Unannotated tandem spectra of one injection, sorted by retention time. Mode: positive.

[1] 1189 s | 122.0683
56.9656 = 18 / 61.0080 = 2 / 70.0133 = 28 / 79.0185 = 100 / 88.0237 = 35 / 122.0685 = 5.

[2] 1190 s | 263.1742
91.0549 = 2 / 121.0651 = 100 / 147.0806 = 62 / 185.0964 = 4 / 213.0915 = 4 / 217.1226 = 10 / 231.1020 = 2 / 245.1175 = 6.

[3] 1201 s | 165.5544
56.9656 = 70 / 59.0499 = 6 / 73.0657 = 5 / 78.9951 = 4 / 91.0549 = 18 / 116.0532 = 5 / 120.0817 = 9 / 142.9671 = 10 / 145.0412 = 20 / 154.0465 = 100.

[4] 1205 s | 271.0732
85.8814 = 2 / 91.0551 = 6 / 95.0859 = 2 / 116.0536 = 3 / 138.9983 = 2 / 153.0387 = 14 / 230.0900 = 3 / 250.0741 = 4 / 251.0820 = 20 / 271.0733 = 100.

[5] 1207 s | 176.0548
91.0548 = 4 / 135.0275 = 3 / 144.0333 = 14 / 153.0387 = 100 / 162.0440 = 7.

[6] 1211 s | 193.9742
59.0500 = 41 / 101.0601 = 19 / 108.9616 = 33 / 130.0168 = 61 / 135.0441 = 62 / 141.9701 = 25 / 142.9782 = 29 / 152.9475 = 34 / 170.9581 = 38 / 170.9732 = 100.

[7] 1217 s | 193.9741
58.0660 = 24 / 59.0499 = 51 / 108.9617 = 29 / 130.0170 = 49 / 135.0443 = 65 / 141.9705 = 34 / 142.9785 = 34 / 152.9481 = 48 / 170.9589 = 40 / 170.9736 = 100.

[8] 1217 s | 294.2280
57.0707 = 6 / 131.0495 = 5 / 135.0443 = 28 / 157.0500 = 4 / 161.0599 = 39 / 171.1382 = 100 / 227.0704 = 4 / 253.0838 = 6 / 277.1074 = 42 / 277.2012 = 4.

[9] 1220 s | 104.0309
58.0659 = 100 / 60.0816 = 7 / 60.9585 = 16 / 61.0405 = 3 / 62.0608 = 6 / 69.0342 = 19 / 81.0149 = 12 / 86.0607 = 34 / 87.0447 = 100 / 90.0203 = 7.

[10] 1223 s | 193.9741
58.0660 = 23 / 59.0499 = 43 / 108.9614 = 43 / 130.0170 = 62 / 135.0444 = 79 / 141.9705 = 37 / 142.9782 = 29 / 152.9473 = 42 / 170.9584 = 53 / 170.9735 = 100.

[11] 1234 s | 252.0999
59.0500 = 2 / 80.9485 = 6 / 97.9917 = 1 / 101.0603 = 10 / 196.0607 = 18 / 224.0920 = 31 / 235.1230 = 2 / 252.0993 = 100.

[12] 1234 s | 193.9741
59.0500 = 55 / 101.0601 = 28 / 108.9618 = 32 / 130.0168 = 55 / 135.0443 = 71 / 141.9706 = 24 / 142.9783 = 28 / 152.9467 = 41 / 170.9585 = 45 / 170.9733 = 100.

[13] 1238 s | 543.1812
154.0179 = 10 / 172.0283 = 10 / 268.0647 = 28 / 286.0754 = 38 / 309.0904 = 2 / 314.0703 = 100.

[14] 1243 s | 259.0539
123.0443 = 7 / 161.0598 = 68 / 171.0806 = 13 / 199.0754 = 21 / 203.1068 = 11 / 209.0599 = 15 / 213.0913 = 7 / 216.0783 = 20 / 227.0701 = 9 / 231.1017 = 100.

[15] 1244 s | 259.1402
135.0443 = 8 / 161.0598 = 69 / 171.0806 = 13 / 185.0599 = 7 / 199.0755 = 23 / 203.1069 = 11 / 209.0598 = 15 / 216.0782 = 18 / 227.0702 = 9 / 231.1017 = 100.

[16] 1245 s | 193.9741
59.0499 = 47 / 60.0532 = 22 / 101.0600 = 25 / 108.9614 = 38 / 130.0168 = 70 / 135.0441 = 77 / 141.9703 = 22 / 152.9472 = 49 / 170.9583 = 62 / 170.9732 = 100.

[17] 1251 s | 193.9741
59.0500 = 40 / 60.0533 = 18 / 108.9615 = 28 / 130.0171 = 57 / 135.0443 = 63 / 141.9709 = 32 / 142.9780 = 18 / 152.9474 = 30 / 170.9583 = 57 / 170.9734 = 100.

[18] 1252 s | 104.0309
58.0660 = 88 / 60.0817 = 7 / 60.9585 = 20 / 62.0607 = 8 / 69.0342 = 18 / 73.0657 = 4 / 81.0150 = 14 / 86.0607 = 34 / 87.0447 = 100 / 90.0203 = 6.

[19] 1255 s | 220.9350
59.0500 = 11 / 87.0447 = 25 / 90.9772 = 100 / 101.0602 = 7 / 174.9852 = 2.

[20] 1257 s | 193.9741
58.0660 = 25 / 59.0500 = 46 / 60.0533 = 25 / 108.9617 = 27 / 130.0171 = 44 / 135.0446 = 57 / 142.9787 = 27 / 152.9474 = 43 / 170.9583 = 48 / 170.9733 = 100.

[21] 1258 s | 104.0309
58.0660 = 91 / 60.0815 = 10 / 60.9585 = 18 / 61.0405 = 2 / 62.0609 = 6 / 69.0342 = 17 / 81.0150 = 10 / 86.0606 = 34 / 87.0447 = 100 / 90.0201 = 4.

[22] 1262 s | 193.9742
59.0501 = 45 / 101.0602 = 32 / 108.9618 = 27 / 130.0171 = 69 / 135.0444 = 73 / 141.9704 = 29 / 142.9780 = 29 / 152.9481 = 32 / 170.9582 = 65 / 170.9734 = 100.

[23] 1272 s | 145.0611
56.0139 = 4 / 62.9299 = 10 / 72.0098 = 6 / 81.0150 = 25 / 85.0403 = 68 / 90.0202 = 12 / 100.1126 = 4 / 103.9561 = 9 / 121.9665 = 100 / 122.0196 = 14.

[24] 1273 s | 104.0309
58.0660 = 96 / 60.0815 = 8 / 60.9585 = 18 / 61.0404 = 4 / 62.0608 = 5 / 69.0342 = 21 / 81.0149 = 16 / 86.0607 = 31 / 87.0447 = 100 / 90.0201 = 5.

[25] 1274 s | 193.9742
59.0500 = 45 / 60.0532 = 23 / 108.9619 = 29 / 130.0169 = 71 / 135.0442 = 75 / 141.9706 = 24 / 142.9784 = 25 / 152.9472 = 47 / 170.9586 = 50 / 170.9735 = 100.

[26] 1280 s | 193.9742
58.0660 = 24 / 59.0499 = 41 / 101.0603 = 19 / 108.9613 = 35 / 130.0169 = 50 / 135.0444 = 70 / 142.9782 = 34 / 152.9476 = 49 / 170.9586 = 58 / 170.9734 = 100.

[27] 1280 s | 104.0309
58.0660 = 81 / 60.0816 = 8 / 60.9585 = 16 / 61.0405 = 4 / 62.0608 = 4 / 69.0342 = 22 / 81.0149 = 14 / 86.0607 = 36 / 87.0447 = 100 / 90.0201 = 8.

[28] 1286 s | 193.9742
59.0500 = 40 / 60.0533 = 21 / 108.9617 = 26 / 130.0170 = 40 / 135.0444 = 69 / 141.9708 = 26 / 142.9784 = 22 / 152.9479 = 34 / 170.9583 = 52 / 170.9736 = 100.

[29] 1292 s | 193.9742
58.0660 = 28 / 59.0500 = 52 / 108.9615 = 42 / 130.0170 = 66 / 135.0442 = 67 / 141.9705 = 32 / 142.9784 = 31 / 152.9477 = 45 / 170.9583 = 67 / 170.9734 = 100.

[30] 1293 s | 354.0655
59.0499 = 4 / 84.9604 = 33 / 87.0446 = 4 / 211.0435 = 4 / 255.0336 = 5 / 273.0445 = 4 / 313.0385 = 35 / 331.0492 = 100 / 349.0601 = 20 / 354.0652 = 8.

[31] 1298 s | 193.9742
59.0500 = 53 / 60.0533 = 10 / 108.9617 = 40 / 130.0170 = 60 / 135.0443 = 60 / 141.9706 = 26 / 142.9786 = 26 / 152.9479 = 35 / 170.9584 = 39 / 170.9733 = 100.

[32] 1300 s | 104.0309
58.0660 = 84 / 60.0815 = 10 / 60.9584 = 13 / 61.0404 = 4 / 62.0609 = 4 / 69.0342 = 18 / 81.0150 = 13 / 86.0607 = 33 / 87.0447 = 100 / 90.0201 = 5.

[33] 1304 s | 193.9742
59.0500 = 40 / 101.0604 = 28 / 108.9617 = 30 / 130.0169 = 57 / 135.0445 = 61 / 141.9708 = 28 / 142.9782 = 25 / 152.9470 = 32 / 170.9587 = 44 / 170.9735 = 100.

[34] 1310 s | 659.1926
98.9759 = 5 / 152.0021 = 10 / 170.0127 = 10 / 194.0128 = 26 / 198.0077 = 6 / 207.0332 = 4 / 212.0233 = 33 / 284.0596 = 7 / 326.0701 = 4 / 372.0760 = 100.

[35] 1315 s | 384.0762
84.9604 = 27 / 241.0544 = 6 / 271.0647 = 7 / 285.0441 = 8 / 303.0542 = 4 / 315.0556 = 4 / 343.0495 = 50 / 361.0601 = 100 / 379.0704 = 22 / 384.0749 = 9.

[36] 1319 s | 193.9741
59.0500 = 44 / 101.0602 = 18 / 108.9617 = 36 / 130.0170 = 62 / 135.0443 = 68 / 141.9702 = 28 / 142.9782 = 26 / 152.9473 = 38 / 170.9582 = 53 / 170.9731 = 100.

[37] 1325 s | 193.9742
59.0499 = 54 / 60.0532 = 23 / 101.0600 = 23 / 130.0167 = 49 / 135.0444 = 71 / 141.9701 = 26 / 142.9783 = 28 / 152.9479 = 31 / 170.9584 = 47 / 170.9731 = 100.

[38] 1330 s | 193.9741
59.0499 = 54 / 60.0533 = 23 / 130.0170 = 58 / 135.0444 = 72 / 141.9705 = 26 / 142.9783 = 30 / 148.0274 = 24 / 152.9472 = 48 / 170.9585 = 53 / 170.9733 = 100.

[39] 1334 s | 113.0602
55.0187 = 100 / 69.0454 = 5 / 113.0601 = 22.

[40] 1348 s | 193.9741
59.0499 = 59 / 60.0533 = 25 / 108.9617 = 40 / 130.0169 = 65 / 135.0442 = 79 / 141.9707 = 29 / 142.9781 = 23 / 152.9481 = 39 / 170.9584 = 71 / 170.9734 = 100.

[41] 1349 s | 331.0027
98.9847 = 100 / 100.9889 = 3 / 167.0341 = 3 / 174.9924 = 14 / 176.9893 = 24 / 252.9973 = 10 / 254.9944 = 5 / 331.0029 = 3.

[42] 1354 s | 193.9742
59.0500 = 54 / 101.0600 = 28 / 108.9614 = 37 / 130.0171 = 46 / 135.0444 = 72 / 141.9708 = 22 / 142.9785 = 32 / 152.9471 = 44 / 170.9584 = 58 / 170.9735 = 100.

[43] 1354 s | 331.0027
98.9847 = 100 / 100.9890 = 2 / 167.0343 = 3 / 174.9924 = 12 / 176.9893 = 23 / 252.9973 = 11 / 254.9943 = 5 / 331.0026 = 2.

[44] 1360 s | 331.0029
98.9847 = 100 / 100.9889 = 2 / 174.9924 = 11 / 176.9893 = 23 / 252.9973 = 9 / 254.9943 = 4.

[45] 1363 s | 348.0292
98.9847 = 100 / 174.9924 = 18 / 176.9893 = 33 / 252.9975 = 22 / 254.9945 = 12 / 331.0027 = 28.

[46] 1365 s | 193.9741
58.0660 = 23 / 59.0499 = 51 / 108.9615 = 29 / 130.0169 = 65 / 135.0443 = 64 / 141.9705 = 29 / 142.9785 = 28 / 152.9470 = 43 / 170.9584 = 49 / 170.9732 = 100.

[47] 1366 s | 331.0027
98.9847 = 100 / 100.9889 = 2 / 174.9925 = 12 / 176.9894 = 24 / 252.9973 = 9 / 254.9943 = 5.

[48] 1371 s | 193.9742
58.0659 = 29 / 59.0501 = 52 / 60.0534 = 24 / 101.0605 = 23 / 130.0168 = 67 / 135.0444 = 76 / 142.9786 = 22 / 152.9472 = 43 / 170.9588 = 49 / 170.9734 = 100.

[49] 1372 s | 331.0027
98.9847 = 100 / 100.9888 = 2 / 174.9924 = 11 / 176.9894 = 25 / 252.9973 = 8 / 254.9946 = 5 / 331.0021 = 2.

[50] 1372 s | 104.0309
58.0660 = 79 / 60.0816 = 9 / 60.9585 = 12 / 61.0404 = 4 / 62.0608 = 5 / 69.0342 = 20 / 81.0150 = 9 / 86.0607 = 32 / 87.0447 = 100.

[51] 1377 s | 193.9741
59.0500 = 66 / 101.0604 = 26 / 108.9616 = 37 / 130.0172 = 71 / 135.0445 = 73 / 141.9704 = 28 / 142.9782 = 38 / 152.9477 = 50 / 170.9586 = 58 / 170.9734 = 100.

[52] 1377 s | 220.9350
59.0500 = 13 / 87.0447 = 16 / 90.9772 = 100 / 101.0602 = 7.

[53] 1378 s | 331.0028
88.0222 = 2 / 98.9847 = 100 / 100.9890 = 2 / 116.0531 = 4 / 174.9922 = 11 / 176.9893 = 23 / 252.9972 = 9 / 254.9941 = 4.

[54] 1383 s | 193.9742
58.0659 = 27 / 59.0500 = 54 / 108.9617 = 42 / 130.0172 = 51 / 135.0443 = 82 / 141.9706 = 25 / 142.9784 = 29 / 152.9483 = 44 / 170.9584 = 58 / 170.9733 = 100.

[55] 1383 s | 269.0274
59.9911 = 3 / 72.0814 = 5 / 80.9485 = 5 / 88.0221 = 22 / 116.0532 = 100 / 148.0250 = 36.

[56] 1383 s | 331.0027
88.0222 = 4 / 98.9847 = 100 / 100.9888 = 2 / 116.0533 = 7 / 174.9924 = 13 / 176.9893 = 23 / 201.9417 = 2 / 252.9972 = 10 / 254.9942 = 4 / 330.9998 = 2.

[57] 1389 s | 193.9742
58.0660 = 26 / 59.0499 = 55 / 101.0602 = 25 / 108.9616 = 35 / 130.0171 = 60 / 135.0443 = 82 / 142.9783 = 29 / 152.9477 = 44 / 170.9585 = 48 / 170.9735 = 100.

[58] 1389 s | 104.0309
58.0659 = 79 / 60.0816 = 7 / 60.9585 = 11 / 62.0608 = 5 / 69.0342 = 23 / 81.0150 = 10 / 86.0607 = 30 / 87.0447 = 100 / 90.0201 = 6.

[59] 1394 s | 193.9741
59.0499 = 62 / 60.0533 = 29 / 108.9613 = 41 / 130.0168 = 68 / 135.0443 = 81 / 141.9702 = 30 / 142.9784 = 30 / 152.9482 = 38 / 170.9589 = 55 / 170.9734 = 100.

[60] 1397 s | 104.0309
58.0659 = 81 / 60.0816 = 9 / 60.9584 = 10 / 61.0405 = 4 / 62.0608 = 4 / 69.0343 = 19 / 81.0150 = 14 / 86.0607 = 32 / 87.0447 = 100 / 90.0204 = 4.

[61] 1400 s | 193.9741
59.0500 = 53 / 101.0600 = 29 / 108.9616 = 40 / 130.0172 = 69 / 135.0443 = 71 / 141.9704 = 35 / 142.9782 = 30 / 152.9475 = 36 / 170.9588 = 64 / 170.9733 = 100.

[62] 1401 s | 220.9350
59.0499 = 19 / 87.0447 = 23 / 90.9772 = 100 / 101.0602 = 8.

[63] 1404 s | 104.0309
58.0659 = 76 / 60.0816 = 9 / 60.9584 = 12 / 61.0404 = 3 / 62.0608 = 5 / 69.0342 = 19 / 81.0151 = 13 / 86.0607 = 29 / 87.0446 = 100 / 90.0202 = 6.

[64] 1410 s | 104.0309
58.0660 = 78 / 60.0816 = 11 / 60.9586 = 15 / 61.0405 = 4 / 62.0609 = 5 / 69.0343 = 19 / 81.0151 = 11 / 86.0608 = 34 / 87.0447 = 100 / 90.0201 = 5.

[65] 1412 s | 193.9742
58.0659 = 33 / 59.0499 = 55 / 108.9617 = 33 / 130.0170 = 63 / 135.0443 = 80 / 141.9705 = 32 / 142.9784 = 30 / 152.9473 = 50 / 170.9584 = 54 / 170.9733 = 100.

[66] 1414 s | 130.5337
77.9994 = 16 / 84.0450 = 4 / 87.0047 = 100 / 96.0099 = 8 / 99.0144 = 3 / 110.0206 = 5 / 113.9641 = 28.

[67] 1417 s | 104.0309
58.0660 = 76 / 60.0816 = 10 / 60.9585 = 11 / 62.0608 = 6 / 69.0343 = 18 / 73.0656 = 4 / 81.0150 = 9 / 86.0607 = 34 / 87.0447 = 100.

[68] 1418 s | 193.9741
59.0499 = 65 / 101.0602 = 28 / 108.9612 = 46 / 130.0166 = 60 / 135.0443 = 92 / 141.9704 = 30 / 142.9783 = 33 / 152.9472 = 48 / 170.9587 = 63 / 170.9734 = 100.

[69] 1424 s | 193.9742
59.0500 = 56 / 101.0601 = 26 / 108.9617 = 40 / 130.0168 = 53 / 135.0443 = 86 / 141.9704 = 33 / 142.9783 = 29 / 152.9482 = 35 / 170.9585 = 44 / 170.9733 = 100.

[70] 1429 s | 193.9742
59.0501 = 59 / 101.0600 = 30 / 108.9616 = 33 / 130.0171 = 78 / 135.0445 = 86 / 141.9706 = 31 / 142.9785 = 36 / 152.9475 = 39 / 170.9586 = 58 / 170.9735 = 100.

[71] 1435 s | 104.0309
58.0659 = 78 / 60.0816 = 10 / 60.9584 = 12 / 61.0405 = 4 / 62.0608 = 6 / 69.0342 = 17 / 81.0150 = 11 / 86.0607 = 36 / 87.0446 = 100 / 90.0201 = 5.

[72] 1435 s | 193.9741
59.0500 = 59 / 60.0532 = 29 / 108.9616 = 30 / 130.0171 = 62 / 135.0442 = 81 / 141.9706 = 32 / 142.9783 = 30 / 152.9473 = 63 / 170.9583 = 59 / 170.9734 = 100.

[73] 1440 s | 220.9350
59.0499 = 18 / 87.0447 = 26 / 90.9773 = 100 / 101.0601 = 8 / 198.0012 = 2.

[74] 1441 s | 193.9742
59.0500 = 69 / 101.0603 = 34 / 108.9615 = 33 / 130.0170 = 79 / 135.0444 = 90 / 141.9708 = 31 / 142.9783 = 36 / 152.9473 = 37 / 170.9587 = 60 / 170.9735 = 100.

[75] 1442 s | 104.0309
58.0660 = 70 / 60.0816 = 8 / 60.9585 = 10 / 61.0404 = 4 / 62.0608 = 6 / 69.0342 = 17 / 81.0150 = 8 / 86.0607 = 31 / 87.0447 = 100.

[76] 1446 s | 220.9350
59.0499 = 14 / 87.0447 = 23 / 90.9772 = 100 / 101.0601 = 6.

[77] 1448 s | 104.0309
58.0659 = 73 / 60.0816 = 9 / 60.9584 = 11 / 61.0405 = 3 / 62.0608 = 5 / 69.0343 = 20 / 81.0151 = 8 / 86.0607 = 30 / 87.0447 = 100 / 90.0202 = 3.

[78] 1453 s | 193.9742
58.0659 = 22 / 59.0500 = 58 / 101.0601 = 32 / 108.9616 = 39 / 130.0171 = 70 / 135.0442 = 67 / 141.9707 = 25 / 152.9473 = 46 / 170.9582 = 48 / 170.9733 = 100.

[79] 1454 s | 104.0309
58.0659 = 71 / 60.0816 = 7 / 60.9584 = 10 / 62.0608 = 3 / 69.0343 = 16 / 81.0151 = 9 / 86.0607 = 32 / 87.0447 = 100.

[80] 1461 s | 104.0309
58.0659 = 75 / 60.0816 = 6 / 60.9584 = 11 / 62.0608 = 4 / 69.0343 = 16 / 73.0654 = 4 / 81.0149 = 6 / 86.0607 = 28 / 87.0447 = 100 / 90.0202 = 4.

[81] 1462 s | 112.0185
56.9656 = 3 / 69.0703 = 3 / 70.0659 = 14 / 88.0045 = 3 / 89.0026 = 100 / 95.0610 = 4 / 98.0079 = 47 / 100.0116 = 5 / 112.0183 = 4.

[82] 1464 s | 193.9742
59.0499 = 48 / 101.0603 = 22 / 108.9618 = 28 / 130.0171 = 62 / 135.0442 = 72 / 141.9707 = 22 / 142.9783 = 30 / 152.9476 = 33 / 170.9584 = 54 / 170.9735 = 100.

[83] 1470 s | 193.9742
59.0500 = 76 / 101.0604 = 38 / 108.9613 = 33 / 130.0170 = 61 / 135.0443 = 81 / 141.9707 = 28 / 142.9786 = 31 / 152.9473 = 45 / 170.9586 = 64 / 170.9737 = 100.

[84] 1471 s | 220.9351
59.0499 = 15 / 87.0447 = 23 / 90.9773 = 100 / 101.0606 = 9 / 105.0340 = 2 / 198.0018 = 2.

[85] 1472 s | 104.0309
58.0660 = 72 / 60.0816 = 8 / 60.9584 = 9 / 62.0609 = 5 / 69.0343 = 17 / 73.0655 = 7 / 81.0150 = 7 / 86.0608 = 36 / 87.0447 = 100.

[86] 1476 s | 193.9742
59.0500 = 53 / 101.0605 = 28 / 108.9613 = 32 / 130.0170 = 62 / 135.0443 = 91 / 141.9706 = 35 / 142.9786 = 34 / 152.9476 = 40 / 170.9584 = 58 / 170.9733 = 100.

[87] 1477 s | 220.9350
59.0500 = 14 / 87.0447 = 18 / 90.9773 = 100 / 101.0605 = 8.

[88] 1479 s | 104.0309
58.0659 = 72 / 60.0816 = 8 / 60.9585 = 13 / 61.0404 = 4 / 62.0608 = 6 / 69.0342 = 19 / 81.0150 = 10 / 86.0607 = 29 / 87.0447 = 100 / 90.0203 = 5.

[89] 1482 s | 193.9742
58.0659 = 31 / 59.0500 = 63 / 101.0601 = 33 / 108.9615 = 52 / 130.0172 = 71 / 135.0443 = 69 / 142.9783 = 32 / 152.9477 = 42 / 170.9582 = 64 / 170.9735 = 100.

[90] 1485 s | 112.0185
55.0658 = 3 / 56.9097 = 4 / 70.0659 = 17 / 88.8602 = 3 / 89.0026 = 100 / 98.0079 = 61 / 102.0360 = 4 / 104.1318 = 4.

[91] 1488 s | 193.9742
59.0500 = 58 / 60.0533 = 31 / 101.0602 = 31 / 108.9618 = 43 / 130.0171 = 67 / 135.0443 = 87 / 142.9785 = 35 / 152.9474 = 49 / 170.9584 = 61 / 170.9735 = 100.

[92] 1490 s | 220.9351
59.0500 = 13 / 87.0447 = 21 / 90.9773 = 100 / 101.0603 = 9 / 148.0827 = 4.

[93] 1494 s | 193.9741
58.0659 = 35 / 59.0501 = 53 / 60.0534 = 34 / 101.0602 = 36 / 108.9615 = 51 / 130.0172 = 74 / 135.0444 = 100 / 152.9475 = 54 / 170.9587 = 71 / 170.9734 = 93.

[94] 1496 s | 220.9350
59.0500 = 14 / 87.0447 = 20 / 90.9773 = 100 / 101.0603 = 11.

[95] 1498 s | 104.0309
58.0660 = 69 / 60.0816 = 8 / 60.9584 = 10 / 61.0405 = 2 / 62.0608 = 4 / 69.0342 = 21 / 73.0655 = 4 / 81.0151 = 7 / 86.0607 = 34 / 87.0447 = 100.

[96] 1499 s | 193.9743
59.0500 = 79 / 60.0533 = 31 / 101.0603 = 27 / 108.9620 = 41 / 130.0169 = 71 / 135.0444 = 100 / 141.9705 = 28 / 152.9477 = 44 / 170.9587 = 67 / 170.9735 = 95.

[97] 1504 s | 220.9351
59.0499 = 16 / 87.0447 = 25 / 90.9773 = 100 / 101.0602 = 12.

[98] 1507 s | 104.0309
58.0660 = 71 / 60.0816 = 10 / 60.9585 = 9 / 62.0607 = 7 / 69.0343 = 18 / 73.0655 = 2 / 81.0151 = 8 / 86.0607 = 29 / 87.0447 = 100.

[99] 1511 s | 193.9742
58.0661 = 33 / 59.0500 = 68 / 60.0532 = 37 / 108.9616 = 37 / 130.0168 = 66 / 135.0443 = 83 / 142.9783 = 33 / 152.9477 = 48 / 170.9586 = 77 / 170.9735 = 100.

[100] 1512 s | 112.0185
64.0736 = 3 / 68.0502 = 3 / 70.0659 = 7 / 77.0137 = 3 / 84.9704 = 3 / 89.0027 = 100 / 90.9160 = 3 / 95.0612 = 4 / 98.0078 = 54.

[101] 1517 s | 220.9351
59.0500 = 15 / 87.0447 = 21 / 90.9773 = 100 / 101.0603 = 11.

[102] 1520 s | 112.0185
56.9655 = 4 / 68.0502 = 4 / 69.0536 = 4 / 70.0659 = 9 / 89.0025 = 100 / 98.0080 = 45.

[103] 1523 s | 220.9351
59.0500 = 17 / 87.0447 = 25 / 90.9773 = 100 / 101.0602 = 10.

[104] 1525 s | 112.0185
53.0355 = 3 / 69.9197 = 3 / 70.0658 = 9 / 78.9138 = 3 / 87.9318 = 4 / 89.0025 = 100 / 98.0079 = 50 / 100.0117 = 5.

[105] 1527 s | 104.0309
58.0660 = 74 / 60.0816 = 9 / 60.9585 = 13 / 61.0404 = 2 / 62.0611 = 6 / 69.0342 = 20 / 81.0151 = 11 / 86.0607 = 31 / 87.0447 = 100 / 90.0202 = 5.

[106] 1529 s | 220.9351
59.0500 = 14 / 87.0447 = 23 / 90.9772 = 100 / 101.0604 = 8.

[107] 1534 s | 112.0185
56.9655 = 3 / 70.0658 = 12 / 71.0615 = 3 / 77.0135 = 4 / 84.0815 = 4 / 88.0049 = 3 / 89.0026 = 100 / 95.0608 = 4 / 98.0078 = 42 / 107.0129 = 4.

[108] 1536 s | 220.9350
59.0499 = 15 / 87.0447 = 25 / 90.9773 = 100 / 101.0604 = 7.

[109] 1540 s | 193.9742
58.0659 = 28 / 59.0500 = 54 / 108.9615 = 40 / 130.0172 = 65 / 135.0444 = 91 / 141.9704 = 26 / 142.9785 = 23 / 152.9474 = 42 / 170.9583 = 58 / 170.9736 = 100.

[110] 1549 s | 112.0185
58.9980 = 4 / 69.0534 = 6 / 70.0658 = 18 / 77.0134 = 6 / 89.0025 = 100 / 98.0079 = 55.

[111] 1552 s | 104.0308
58.0660 = 68 / 60.0816 = 9 / 60.9585 = 11 / 62.0609 = 5 / 69.0342 = 18 / 73.0655 = 4 / 81.0149 = 8 / 86.0607 = 31 / 87.0447 = 100 / 90.0203 = 4.

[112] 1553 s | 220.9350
59.0499 = 16 / 87.0447 = 24 / 90.9773 = 100 / 101.0603 = 9.

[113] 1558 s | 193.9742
58.0659 = 46 / 59.0499 = 72 / 60.0533 = 41 / 101.0602 = 45 / 108.9614 = 57 / 130.0169 = 82 / 135.0444 = 100 / 152.9471 = 57 / 170.9582 = 87 / 170.9733 = 92.

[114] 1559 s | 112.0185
62.8889 = 3 / 64.9362 = 4 / 70.0659 = 15 / 71.0612 = 6 / 77.0133 = 4 / 89.0026 = 100 / 95.0949 = 4 / 98.0077 = 72.

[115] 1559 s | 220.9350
59.0500 = 18 / 87.0448 = 24 / 90.9773 = 100 / 101.0602 = 9.

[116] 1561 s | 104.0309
58.0660 = 62 / 60.0816 = 10 / 60.9584 = 8 / 61.0405 = 3 / 62.0608 = 5 / 69.0342 = 20 / 73.0657 = 3 / 81.0150 = 7 / 86.0607 = 33 / 87.0447 = 100.

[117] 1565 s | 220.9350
59.0499 = 15 / 87.0447 = 23 / 90.9773 = 100 / 101.0604 = 8.

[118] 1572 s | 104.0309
58.0660 = 63 / 60.0816 = 7 / 60.9585 = 11 / 61.0404 = 3 / 62.0607 = 4 / 69.0342 = 17 / 81.0150 = 9 / 86.0607 = 30 / 87.0447 = 100 / 90.0203 = 4.

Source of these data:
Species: Piper methysticum
Mass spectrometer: Q Exactive
This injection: strain: Honokane; material: stem
Data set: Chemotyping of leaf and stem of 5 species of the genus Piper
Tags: piper
